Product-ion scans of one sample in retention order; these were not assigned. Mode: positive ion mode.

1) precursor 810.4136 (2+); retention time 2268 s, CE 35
peak 666.5303 11
peak 680.1257 58
peak 680.9437 12
peak 723.1121 10
peak 736.7003 100
peak 737.5195 18
peak 788.2391 15
peak 802.0743 64
peak 1164.4785 20
peak 1165.5166 18

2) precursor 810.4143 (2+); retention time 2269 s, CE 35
peak 666.5333 9
peak 680.0883 46
peak 681.0464 10
peak 723.0362 10
peak 736.5906 100
peak 737.5599 17
peak 787.8599 9
peak 801.8824 16
peak 1164.4536 17
peak 1165.4836 11

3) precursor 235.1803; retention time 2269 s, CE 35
peak 86.0376 100
peak 87.0426 6
peak 166.0509 4

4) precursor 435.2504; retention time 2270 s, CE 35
peak 199.1246 4
peak 263.3071 14
peak 337.2516 36
peak 416.3279 14
peak 417.0506 100

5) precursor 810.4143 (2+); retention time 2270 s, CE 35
peak 666.5983 12
peak 680.2937 68
peak 722.8085 14
peak 736.7048 100
peak 737.5059 38
peak 788.2766 13
peak 801.8043 16
peak 802.4764 51
peak 1164.4263 13
peak 1165.4774 22

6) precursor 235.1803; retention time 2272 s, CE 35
peak 86.0236 100
peak 87.0458 5
peak 166.0871 4

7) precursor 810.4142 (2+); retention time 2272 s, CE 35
peak 666.1281 16
peak 679.7789 19
peak 680.5400 54
peak 736.6593 100
peak 737.4708 24
peak 788.1922 16
peak 801.7932 28
peak 802.5155 38
peak 1164.4564 17
peak 1165.4889 21

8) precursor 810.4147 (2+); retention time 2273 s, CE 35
peak 666.1437 22
peak 679.8423 46
peak 680.5299 32
peak 722.6379 17
peak 736.2917 77
peak 737.0937 100
peak 788.0806 24
peak 802.1930 20
peak 1164.4126 29
peak 1165.5293 17

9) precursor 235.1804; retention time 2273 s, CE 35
peak 86.0389 100
peak 87.1155 6
peak 166.0448 5

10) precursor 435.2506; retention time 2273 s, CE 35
peak 169.1187 6
peak 199.2289 21
peak 213.1413 10
peak 225.0782 7
peak 245.2861 9
peak 263.3029 18
peak 265.2206 6
peak 337.2513 42
peak 416.3751 11
peak 417.1408 100

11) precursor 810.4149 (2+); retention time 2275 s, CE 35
peak 666.1078 24
peak 680.1060 87
peak 681.1238 16
peak 722.4359 14
peak 736.3745 100
peak 737.0529 93
peak 788.1223 26
peak 801.9241 23
peak 1164.4304 31
peak 1165.5129 18

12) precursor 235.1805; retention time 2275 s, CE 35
peak 86.0474 100
peak 87.1071 6
peak 166.0708 4

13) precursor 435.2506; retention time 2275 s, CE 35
peak 199.1100 21
peak 213.2178 11
peak 225.1426 8
peak 245.2791 10
peak 263.2643 19
peak 265.2821 9
peak 267.2386 7
peak 337.2866 52
peak 416.4708 18
peak 417.1957 100

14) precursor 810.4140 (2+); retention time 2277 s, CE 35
peak 666.0498 14
peak 680.0355 50
peak 681.0399 10
peak 722.6351 15
peak 736.5964 100
peak 737.5684 15
peak 788.1011 17
peak 801.9811 12
peak 1164.4778 17
peak 1165.5117 12

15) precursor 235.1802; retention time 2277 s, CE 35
peak 86.0291 100
peak 87.0461 6
peak 166.1080 5

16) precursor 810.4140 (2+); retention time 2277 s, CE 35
peak 666.1532 17
peak 679.7433 18
peak 680.4772 59
peak 722.7766 15
peak 736.7365 100
peak 737.5735 30
peak 801.8311 23
peak 802.5259 46
peak 1164.4812 16
peak 1165.5627 24

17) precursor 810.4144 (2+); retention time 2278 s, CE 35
peak 666.0618 20
peak 679.8510 57
peak 680.6193 49
peak 722.3380 16
peak 736.4883 100
peak 737.1035 76
peak 788.2294 30
peak 801.7454 19
peak 1164.4597 32
peak 1165.5020 22

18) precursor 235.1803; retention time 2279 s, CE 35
peak 86.0373 100
peak 87.0442 6
peak 166.1214 4

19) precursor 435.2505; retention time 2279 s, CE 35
peak 169.1257 6
peak 199.1922 11
peak 213.1765 5
peak 225.2153 5
peak 245.2926 9
peak 263.2493 17
peak 265.2585 4
peak 337.3363 47
peak 399.2983 4
peak 417.0496 100

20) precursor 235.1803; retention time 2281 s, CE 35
peak 86.0649 100
peak 87.0375 5
peak 166.0890 4

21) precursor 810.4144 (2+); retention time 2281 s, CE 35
peak 666.2497 17
peak 680.2099 57
peak 681.0233 19
peak 723.0947 15
peak 736.7757 100
peak 737.5925 38
peak 788.3387 14
peak 802.3910 72
peak 1164.3788 12
peak 1165.4995 28

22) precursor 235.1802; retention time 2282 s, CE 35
peak 86.0442 100
peak 87.0847 6
peak 166.1150 4

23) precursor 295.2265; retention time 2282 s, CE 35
peak 171.1808 6
peak 211.1850 5
peak 225.0958 4
peak 259.2215 3
peak 277.2189 100

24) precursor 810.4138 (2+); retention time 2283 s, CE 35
peak 679.8531 22
peak 680.5731 36
peak 723.0544 10
peak 736.8332 100
peak 788.1727 13
peak 801.7834 27
peak 802.4980 28
peak 1065.5024 7
peak 1164.4427 15
peak 1165.5830 17

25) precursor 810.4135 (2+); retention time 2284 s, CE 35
peak 666.0854 18
peak 680.0645 91
peak 722.6160 23
peak 736.3463 100
peak 737.0538 91
peak 788.0681 24
peak 801.8994 30
peak 1164.5388 37
peak 1165.5394 18
peak 1221.5791 14

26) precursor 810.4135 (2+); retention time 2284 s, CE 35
peak 679.8112 40
peak 680.5710 50
peak 722.6044 21
peak 736.3362 97
peak 737.1435 100
peak 788.0355 24
peak 801.7977 40
peak 1065.4700 13
peak 1164.4364 30
peak 1165.5142 21

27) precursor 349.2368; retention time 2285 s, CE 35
peak 257.2859 12
peak 275.2187 100
peak 293.1700 36

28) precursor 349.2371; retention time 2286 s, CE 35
peak 177.1182 4
peak 257.2363 10
peak 275.2390 100
peak 276.2306 15
peak 293.2286 33
peak 294.2366 5

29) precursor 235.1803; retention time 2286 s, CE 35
peak 86.0600 100
peak 87.0737 6
peak 166.0993 3

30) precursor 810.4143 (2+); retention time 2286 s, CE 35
peak 666.1916 15
peak 680.1050 53
peak 680.9120 9
peak 723.0458 12
peak 736.6730 100
peak 737.4951 18
peak 788.1736 14
peak 802.0494 52
peak 1164.4583 18
peak 1165.4812 17

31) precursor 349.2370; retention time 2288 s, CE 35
peak 177.1868 3
peak 239.1820 3
peak 257.1924 12
peak 275.2643 100
peak 276.2458 13
peak 293.2175 34
peak 294.2769 5

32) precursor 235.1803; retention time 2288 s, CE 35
peak 86.0438 100
peak 87.0401 6
peak 166.0954 4

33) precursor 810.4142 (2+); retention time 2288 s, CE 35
peak 666.1318 15
peak 680.1368 53
peak 722.7193 14
peak 736.6836 100
peak 737.4923 17
peak 788.2702 13
peak 801.9185 43
peak 802.6416 21
peak 1164.4691 19
peak 1165.5211 15

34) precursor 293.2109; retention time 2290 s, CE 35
peak 239.2420 5
peak 257.2314 6
peak 275.1877 100
peak 276.2262 8

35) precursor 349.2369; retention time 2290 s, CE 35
peak 159.0645 3
peak 257.2154 10
peak 275.2180 100
peak 276.1620 15
peak 293.1931 36
peak 294.2239 5
peak 331.1146 4

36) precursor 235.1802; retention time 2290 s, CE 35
peak 86.0795 100
peak 87.0698 51
peak 151.0794 4
peak 166.0689 41

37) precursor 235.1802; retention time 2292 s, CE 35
peak 86.0300 100
peak 166.0893 5

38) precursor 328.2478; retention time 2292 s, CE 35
peak 181.0714 9
peak 195.1578 15
peak 199.0676 38
peak 213.0474 26
peak 235.0891 3
peak 275.1647 63
peak 293.2871 100
peak 309.1987 13
peak 310.2232 16
peak 311.2129 6

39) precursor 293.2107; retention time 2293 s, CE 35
peak 239.2032 5
peak 257.2321 6
peak 275.1836 100
peak 276.1665 8

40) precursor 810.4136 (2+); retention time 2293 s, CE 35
peak 666.1268 25
peak 680.0840 85
peak 681.1074 16
peak 722.5231 22
peak 736.2869 96
peak 737.0375 100
peak 788.0953 25
peak 802.0110 21
peak 1164.5183 26
peak 1165.4832 20

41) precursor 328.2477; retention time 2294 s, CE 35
peak 181.0678 10
peak 195.0891 10
peak 199.1385 37
peak 212.9952 32
peak 275.2463 62
peak 293.1172 100
peak 309.2852 7
peak 310.1662 3
peak 311.1032 4

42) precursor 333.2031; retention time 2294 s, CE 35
peak 155.0234 3
peak 221.1857 42
peak 235.1419 67
peak 241.2285 7
peak 247.2466 5
peak 249.1715 37
peak 251.1906 76
peak 287.2943 6
peak 315.2674 100
peak 318.1608 6

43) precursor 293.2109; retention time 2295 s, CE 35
peak 239.1616 4
peak 257.2259 6
peak 275.2340 100
peak 276.2737 8

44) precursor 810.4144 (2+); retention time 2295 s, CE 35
peak 666.0715 20
peak 679.8820 55
peak 680.5632 46
peak 722.6502 22
peak 736.3486 99
peak 737.1412 100
peak 788.6445 18
peak 801.9407 20
peak 1164.4773 34
peak 1165.4441 19

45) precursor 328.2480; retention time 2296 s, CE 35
peak 181.0536 9
peak 195.1185 11
peak 199.0477 39
peak 212.9796 29
peak 250.9947 3
peak 275.1877 63
peak 293.1098 100
peak 309.1735 10
peak 310.2718 6
peak 311.2102 5

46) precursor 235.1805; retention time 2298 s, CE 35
peak 86.0588 100
peak 87.1012 6
peak 166.1677 5

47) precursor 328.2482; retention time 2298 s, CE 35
peak 181.0892 13
peak 195.1568 12
peak 199.0025 45
peak 212.9312 35
peak 275.2080 76
peak 283.9684 11
peak 293.2677 100
peak 309.2660 19
peak 310.2884 30
peak 311.2850 8

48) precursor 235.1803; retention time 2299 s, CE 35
peak 86.0135 100
peak 87.1276 6
peak 166.1061 3

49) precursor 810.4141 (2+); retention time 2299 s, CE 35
peak 666.0981 13
peak 680.1161 50
peak 722.6254 10
peak 736.5689 100
peak 737.5012 23
peak 788.1378 16
peak 801.8416 31
peak 1065.4839 8
peak 1164.4277 18
peak 1165.4810 13

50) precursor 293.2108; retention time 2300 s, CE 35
peak 239.2937 4
peak 257.2047 6
peak 275.1990 100

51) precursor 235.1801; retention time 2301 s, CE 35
peak 86.0504 100
peak 166.1653 4

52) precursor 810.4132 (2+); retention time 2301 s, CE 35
peak 679.9363 65
peak 680.7148 45
peak 722.6194 20
peak 736.3220 100
peak 736.9243 89
peak 737.5726 35
peak 788.5117 21
peak 802.0740 46
peak 1164.4391 33
peak 1165.4536 22

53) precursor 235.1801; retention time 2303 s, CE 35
peak 86.0516 100
peak 87.1068 6
peak 166.1138 4

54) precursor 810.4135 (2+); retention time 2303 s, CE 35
peak 679.8906 50
peak 680.5716 41
peak 722.5883 20
peak 736.3123 87
peak 737.0515 100
peak 787.8083 16
peak 788.5994 19
peak 801.8248 46
peak 1164.4878 28
peak 1165.5431 18

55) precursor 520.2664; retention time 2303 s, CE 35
peak 335.2958 100
peak 502.0944 12

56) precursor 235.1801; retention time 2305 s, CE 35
peak 86.0421 100
peak 87.0762 6

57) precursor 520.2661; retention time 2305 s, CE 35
peak 335.2625 100
peak 502.0737 11

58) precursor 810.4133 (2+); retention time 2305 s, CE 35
peak 666.5053 14
peak 679.8123 10
peak 680.4821 51
peak 722.7950 14
peak 736.7786 100
peak 737.5322 22
peak 788.2985 15
peak 802.4854 48
peak 1164.4406 11
peak 1165.5022 25

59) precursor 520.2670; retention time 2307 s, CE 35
peak 335.2881 100
peak 336.2623 3
peak 502.0546 11

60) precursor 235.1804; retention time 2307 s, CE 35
peak 86.0742 100
peak 87.1108 6
peak 166.1212 3

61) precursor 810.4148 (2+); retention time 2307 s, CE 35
peak 666.4719 16
peak 680.1316 67
peak 681.0101 13
peak 722.7898 16
peak 736.3436 42
peak 737.0569 100
peak 788.5798 16
peak 802.0536 69
peak 1164.5029 21
peak 1165.4768 20

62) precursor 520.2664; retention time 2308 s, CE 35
peak 335.2580 100
peak 336.3328 4
peak 502.1652 9

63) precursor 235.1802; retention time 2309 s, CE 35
peak 86.0475 100
peak 87.0839 6
peak 166.1202 4

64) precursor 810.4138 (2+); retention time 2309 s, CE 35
peak 666.2042 17
peak 679.7549 15
peak 680.4856 53
peak 723.0280 15
peak 736.7338 100
peak 737.4134 29
peak 788.3063 15
peak 802.1588 58
peak 1164.4546 14
peak 1165.4578 21

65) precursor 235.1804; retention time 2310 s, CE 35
peak 86.0371 100
peak 87.0300 7
peak 166.0397 4

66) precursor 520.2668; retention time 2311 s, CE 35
peak 335.2620 100
peak 336.2893 4
peak 502.0128 11

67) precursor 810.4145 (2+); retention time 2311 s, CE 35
peak 666.1634 16
peak 679.8016 26
peak 680.5261 43
peak 722.7272 15
peak 736.6595 100
peak 737.4669 24
peak 801.7867 32
peak 802.4883 31
peak 1164.4854 18
peak 1165.4816 16

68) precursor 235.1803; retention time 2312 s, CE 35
peak 86.0429 100
peak 87.0560 6
peak 166.0638 4

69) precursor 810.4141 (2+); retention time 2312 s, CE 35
peak 666.1420 12
peak 680.1094 56
peak 722.6646 11
peak 736.6209 100
peak 737.5363 22
peak 788.6145 10
peak 801.8232 28
peak 1164.4429 19
peak 1165.4668 14
peak 1221.6100 10

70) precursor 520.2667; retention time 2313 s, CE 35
peak 335.2798 100
peak 502.0704 14

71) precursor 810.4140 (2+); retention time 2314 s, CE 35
peak 666.1942 21
peak 680.0424 75
peak 681.0649 16
peak 722.3473 14
peak 736.3531 100
peak 737.0668 85
peak 788.0388 22
peak 802.0081 18
peak 1164.5752 26
peak 1165.4941 14

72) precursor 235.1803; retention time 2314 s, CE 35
peak 86.0127 100
peak 87.1457 6
peak 166.1288 4

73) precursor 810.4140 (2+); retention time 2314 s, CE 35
peak 666.1155 12
peak 679.8257 28
peak 680.5372 31
peak 722.6899 13
peak 736.5981 100
peak 737.5309 24
peak 787.8126 10
peak 801.7671 25
peak 1164.3789 17
peak 1165.4985 12

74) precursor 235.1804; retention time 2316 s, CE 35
peak 86.0307 100
peak 87.0470 6
peak 166.1084 4

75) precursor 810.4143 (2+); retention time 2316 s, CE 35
peak 680.0405 86
peak 681.0632 22
peak 722.6557 21
peak 736.3513 100
peak 736.9514 65
peak 737.5812 32
peak 788.0911 28
peak 801.7435 44
peak 1164.4650 35
peak 1165.5170 22

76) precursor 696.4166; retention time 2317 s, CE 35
peak 337.3383 34
peak 355.1011 54
peak 388.3521 15
peak 499.2638 85
peak 579.7902 10
peak 597.8265 12
peak 598.6929 14
peak 661.2635 69
peak 677.9957 91
peak 678.7102 100

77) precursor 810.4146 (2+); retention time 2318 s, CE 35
peak 666.0185 15
peak 680.0327 49
peak 681.0505 13
peak 722.6384 15
peak 736.5720 100
peak 737.5670 25
peak 801.7855 12
peak 1065.3350 10
peak 1164.4792 19
peak 1165.5117 11

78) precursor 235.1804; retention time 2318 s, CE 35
peak 86.0557 100
peak 87.0696 6
peak 166.0673 3

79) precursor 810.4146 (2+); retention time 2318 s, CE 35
peak 679.8663 49
peak 680.6561 46
peak 722.6057 18
peak 736.3455 95
peak 737.1509 100
peak 787.8597 13
peak 788.6390 14
peak 802.0352 44
peak 1164.4397 29
peak 1165.5111 19

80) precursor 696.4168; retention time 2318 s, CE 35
peak 337.1713 26
peak 354.9621 32
peak 457.2398 14
peak 499.3095 73
peak 564.1516 18
peak 598.5048 12
peak 660.5439 25
peak 661.4357 15
peak 677.7237 74
peak 678.6287 100

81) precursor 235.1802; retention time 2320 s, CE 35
peak 86.0134 100
peak 87.0963 6
peak 166.1283 4

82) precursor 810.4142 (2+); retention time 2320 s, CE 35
peak 666.0845 13
peak 680.0467 46
peak 681.0342 12
peak 722.6132 14
peak 736.5723 100
peak 737.5186 24
peak 788.0988 15
peak 801.7642 26
peak 1164.4314 19
peak 1165.4779 13

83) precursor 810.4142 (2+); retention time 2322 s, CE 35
peak 666.5488 13
peak 679.8504 50
peak 680.5309 47
peak 722.6318 20
peak 736.3766 100
peak 737.0768 90
peak 788.1083 29
peak 801.7756 46
peak 1164.4348 33
peak 1165.4805 22

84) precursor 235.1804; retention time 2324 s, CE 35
peak 86.0503 100
peak 166.1811 4

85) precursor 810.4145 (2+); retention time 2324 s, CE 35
peak 666.1281 22
peak 680.0737 74
peak 681.0306 16
peak 722.6473 24
peak 736.2995 78
peak 737.0447 100
peak 788.5928 17
peak 801.9876 48
peak 1164.5439 32
peak 1165.5756 17

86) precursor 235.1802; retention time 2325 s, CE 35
peak 86.0656 100
peak 87.0355 6
peak 166.1403 3

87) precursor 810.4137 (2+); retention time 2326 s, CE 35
peak 666.2816 21
peak 680.0861 78
peak 681.0364 20
peak 722.6627 24
peak 736.3570 99
peak 737.0806 100
peak 788.1437 25
peak 802.0851 43
peak 1164.5334 34
peak 1165.5491 18

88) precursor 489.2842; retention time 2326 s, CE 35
peak 147.0546 26
peak 215.2022 24
peak 221.1306 20
peak 233.1924 19
peak 251.1463 23
peak 289.2019 22
peak 307.2534 11
peak 325.2238 100
peak 453.2900 4
peak 471.2538 74

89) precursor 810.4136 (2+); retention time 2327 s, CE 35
peak 666.1164 22
peak 680.0964 86
peak 681.1296 16
peak 722.6357 21
peak 736.3305 100
peak 737.1132 83
peak 788.0229 25
peak 801.8100 19
peak 1164.3783 31
peak 1165.4681 22

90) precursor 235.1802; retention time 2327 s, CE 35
peak 86.0676 100
peak 87.0576 5
peak 166.0509 4

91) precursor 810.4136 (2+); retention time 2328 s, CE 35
peak 666.0677 10
peak 680.0724 48
peak 681.0375 12
peak 722.6615 14
peak 736.5967 100
peak 737.5368 17
peak 801.4966 9
peak 802.1285 21
peak 1164.4106 19
peak 1165.4883 11

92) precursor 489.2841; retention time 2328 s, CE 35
peak 147.1183 23
peak 215.1986 22
peak 221.0832 22
peak 233.2150 19
peak 251.1627 20
peak 269.1116 4
peak 289.2237 17
peak 307.2538 11
peak 325.2564 100
peak 471.2167 72

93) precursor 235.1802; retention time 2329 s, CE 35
peak 86.0304 100
peak 87.0338 6
peak 166.1766 4

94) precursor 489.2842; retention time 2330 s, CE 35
peak 147.0499 26
peak 215.2044 24
peak 221.1221 22
peak 233.2218 20
peak 251.2148 21
peak 289.1787 18
peak 307.2277 14
peak 325.2518 100
peak 471.2649 73
peak 472.3506 11

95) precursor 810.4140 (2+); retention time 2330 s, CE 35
peak 666.5710 10
peak 679.9178 24
peak 680.5462 46
peak 722.8671 17
peak 736.7654 100
peak 737.5227 26
peak 788.6747 15
peak 802.2404 54
peak 1164.4012 13
peak 1165.4871 18

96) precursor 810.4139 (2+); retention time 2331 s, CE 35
peak 666.0468 17
peak 679.9085 36
peak 680.5423 32
peak 722.6650 12
peak 736.6039 100
peak 737.5803 17
peak 788.0670 17
peak 801.8289 17
peak 1164.4476 21
peak 1165.4575 11

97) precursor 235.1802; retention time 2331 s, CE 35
peak 86.0474 100
peak 87.0938 5
peak 166.1180 4

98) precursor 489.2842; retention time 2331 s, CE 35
peak 147.0782 25
peak 215.2086 22
peak 221.0858 22
peak 233.1834 21
peak 251.2299 21
peak 289.2154 18
peak 307.2299 14
peak 325.2371 100
peak 471.2623 72
peak 472.4015 9

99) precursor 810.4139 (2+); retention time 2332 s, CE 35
peak 666.1989 19
peak 680.1326 66
peak 681.0167 16
peak 722.7018 18
peak 736.3748 44
peak 737.0410 100
peak 788.5928 18
peak 802.1163 75
peak 1164.4386 18
peak 1165.5095 25

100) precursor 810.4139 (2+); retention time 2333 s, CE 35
peak 666.0903 11
peak 680.0494 40
peak 681.0660 11
peak 736.5855 100
peak 737.5469 22
peak 788.0756 16
peak 801.7852 25
peak 802.5095 8
peak 1164.4227 17
peak 1165.5032 10

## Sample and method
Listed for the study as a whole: Jatropha curcas, blank sample
Mass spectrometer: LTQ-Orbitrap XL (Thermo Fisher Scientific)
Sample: isolate: KDRI2022_SE15_JC0001; tissue: fruit; dev stage: stage 1 (female flower-buds); organism: Jatropha curcas
Dataset: Comparison of fruit metabolites among developmental stages of Jatropha curcas
